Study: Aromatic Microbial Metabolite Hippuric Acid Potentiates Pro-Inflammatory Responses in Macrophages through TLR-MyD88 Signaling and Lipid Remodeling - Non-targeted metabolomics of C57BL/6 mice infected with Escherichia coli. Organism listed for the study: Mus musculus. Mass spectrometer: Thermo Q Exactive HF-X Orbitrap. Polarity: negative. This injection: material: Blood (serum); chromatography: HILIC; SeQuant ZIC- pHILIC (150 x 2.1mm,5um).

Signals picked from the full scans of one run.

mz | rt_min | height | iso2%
642.7788 | 16.12 | 7.0e5 | -
83.7258 | 16.12 | 6.3e5 | -
732.0931 | 16.12 | 6.3e5 | -
100.2192 | 16.12 | 6.0e5 | -
342.8956 | 16.12 | 6.0e5 | -
580.3130 | 16.12 | 5.8e5 | -
652.7906 | 16.12 | 5.8e5 | -
633.2954 | 16.12 | 5.8e5 | -
744.7442 | 16.12 | 5.7e5 | -
297.9146 | 16.12 | 4.1e5 | -
67.2320 | 16.12 | 4.0e5 | -
462.8688 | 16.12 | 3.3e5 | -
802.7371 | 16.12 | 3.3e5 | -
67.2325 | 16.12 | 3.2e5 | -
890.7006 | 16.12 | 2.9e5 | -
468.8555 | 16.12 | 2.8e5 | -
68.0901 | 16.12 | 2.7e5 | -
309.8946 | 16.12 | 2.7e5 | -
110.2164 | 16.12 | 2.3e5 | -
427.3513 | 16.12 | 2.2e5 | -
661.4498 | 16.12 | 2.0e5 | -
163.5675 | 16.12 | 1.9e5 | -
223.0285 | 16.12 | 1.7e5 | -
126.7095 | 16.12 | 1.5e5 | -
227.9269 | 16.12 | 1.4e5 | -
683.4412 | 16.14 | 8.5e5 | -
362.8915 | 16.14 | 8.4e5 | -
590.8155 | 16.14 | 4.2e5 | -
683.7756 | 16.14 | 3.9e5 | -
315.4016 | 16.14 | 3.6e5 | -
231.9428 | 16.14 | 3.5e5 | -
873.3797 | 16.14 | 3.4e5 | -
74.9907 | 16.14 | 3.0e5 | -
895.3707 | 16.14 | 2.9e5 | -
601.8064 | 16.14 | 2.8e5 | -
403.8789 | 16.14 | 2.7e5 | -
707.7708 | 16.14 | 2.6e5 | -
447.3479 | 16.14 | 2.5e5 | -
758.7549 | 16.14 | 2.3e5 | -
110.2174 | 16.14 | 2.1e5 | -
386.8857 | 16.14 | 2.1e5 | -
772.7463 | 16.14 | 2.1e5 | -
162.3562 | 16.14 | 1.6e5 | -
163.1128 | 16.14 | 1.6e5 | -
99.0438 | 16.14 | 1.5e5 | -
262.9076 | 16.14 | 1.2e5 | -
86.9747 | 16.16 | 2.1e6 | -
256.9270 | 16.16 | 1.3e6 | -
162.9651 | 16.16 | 8.4e5 | -
877.7092 | 16.16 | 6.1e5 | -
767.4151 | 16.16 | 6.0e5 | -
102.9898 | 16.16 | 5.7e5 | -
294.8946 | 16.16 | 4.9e5 | -
85.9860 | 16.16 | 4.3e5 | -
764.7399 | 16.16 | 3.9e5 | -
236.1738 | 16.16 | 2.8e5 | -
643.4493 | 16.16 | 2.7e5 | -
249.1498 | 16.16 | 2.5e5 | -
188.9467 | 16.16 | 2.3e5 | -
274.9261 | 16.16 | 2.2e5 | -
346.8673 | 16.16 | 2.0e5 | -
124.9832 | 16.16 | 1.7e5 | -
172.9580 | 16.16 | 1.6e5 | -
162.9221 | 16.16 | 1.5e5 | -
278.8998 | 16.16 | 1.4e5 | -
426.8497 | 16.18 | 2.2e6 | -
189.9427 | 16.18 | 1.9e6 | -
204.9707 | 16.18 | 9.6e5 | -
101.9889 | 16.18 | 8.4e5 | -
754.0844 | 16.18 | 7.1e5 | -
402.8837 | 16.18 | 6.0e5 | -
666.2820 | 16.18 | 5.7e5 | -
416.8993 | 16.18 | 5.3e5 | -
386.8595 | 16.18 | 4.3e5 | -
686.2776 | 16.18 | 4.0e5 | -
714.0928 | 16.18 | 3.7e5 | -
560.8174 | 16.18 | 3.7e5 | -
482.8713 | 16.18 | 3.0e5 | -
754.4184 | 16.18 | 2.7e5 | -
186.9723 | 16.18 | 2.4e5 | -
188.9182 | 16.18 | 2.1e5 | -
408.8673 | 16.18 | 1.6e5 | -
324.8850 | 16.20 | 2.6e6 | -
204.9133 | 16.20 | 2.3e6 | -
122.9704 | 16.20 | 5.3e5 | -
273.9254 | 16.20 | 3.7e5 | -
678.7710 | 16.20 | 3.6e5 | -
168.9730 | 16.20 | 3.6e5 | -
180.9582 | 16.20 | 2.2e5 | -
134.9731 | 16.20 | 2.0e5 | -
246.9300 | 16.20 | 1.9e5 | -
138.9989 | 16.20 | 1.8e5 | -
302.8906 | 16.20 | 1.7e5 | -
122.9789 | 16.22 | 1.9e5 | -
221.1184 | 16.22 | 1.7e5 | -
198.9429 | 16.22 | 1.5e5 | -
726.7490 | 16.24 | 4.0e5 | -
724.0878 | 16.24 | 2.1e5 | -
140.9656 | 16.24 | 1.9e5 | -
737.4181 | 16.24 | 1.5e5 | -
